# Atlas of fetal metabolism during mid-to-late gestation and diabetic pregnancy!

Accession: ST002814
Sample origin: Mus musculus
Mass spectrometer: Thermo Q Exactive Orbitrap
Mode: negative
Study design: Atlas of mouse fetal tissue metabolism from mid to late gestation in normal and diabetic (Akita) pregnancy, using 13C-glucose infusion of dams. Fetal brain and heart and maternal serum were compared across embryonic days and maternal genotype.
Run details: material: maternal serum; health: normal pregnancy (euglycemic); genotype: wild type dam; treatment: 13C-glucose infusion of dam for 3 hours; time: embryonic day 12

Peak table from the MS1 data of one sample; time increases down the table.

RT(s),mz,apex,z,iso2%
307,436.1500,2.7e4,-,-
307,120.0366,2.2e4,-,-
307,173.0073,1.9e4,-,-
307,230.1021,1.9e4,-,-
307,114.0180,1.7e4,-,-
307,271.0810,1.7e4,-,-
307,164.9535,1.6e4,-,-
310,425.1076,2.5e5,1,-
310,298.9549,1.2e5,-,-
310,284.0140,1.1e5,-,-
310,130.0493,1.0e5,-,-
310,316.1150,1.0e5,-,-
310,80.9724,6.8e4,-,-
310,203.0909,4.5e4,-,-
310,204.0786,3.7e4,-,-
310,145.0602,3.7e4,-,-
310,447.0892,3.6e4,-,-
310,145.0350,3.5e4,-,-
310,203.0890,3.4e4,-,-
310,154.0493,2.0e4,-,-
310,70.2419,1.9e4,-,-
310,199.1435,1.5e4,-,-
310,229.0703,1.4e4,-,-
313,199.1077,1.3e5,-,-
313,136.0387,6.9e4,-,-
313,387.1157,5.1e4,-,-
313,441.0813,5.1e4,-,-
313,203.1116,5.1e4,-,-
313,437.1671,5.0e4,-,-
313,344.0733,4.6e4,-,-
313,516.1587,4.4e4,-,-
313,124.9740,4.2e4,-,-
313,336.0779,4.0e4,-,-
313,636.1947,3.7e4,-,-
313,124.9523,3.6e4,-,-
313,132.1013,3.0e4,-,-
313,331.5761,2.9e4,-,-
313,416.1419,2.9e4,-,-
313,403.1102,2.8e4,-,-
313,155.0445,2.4e4,-,-
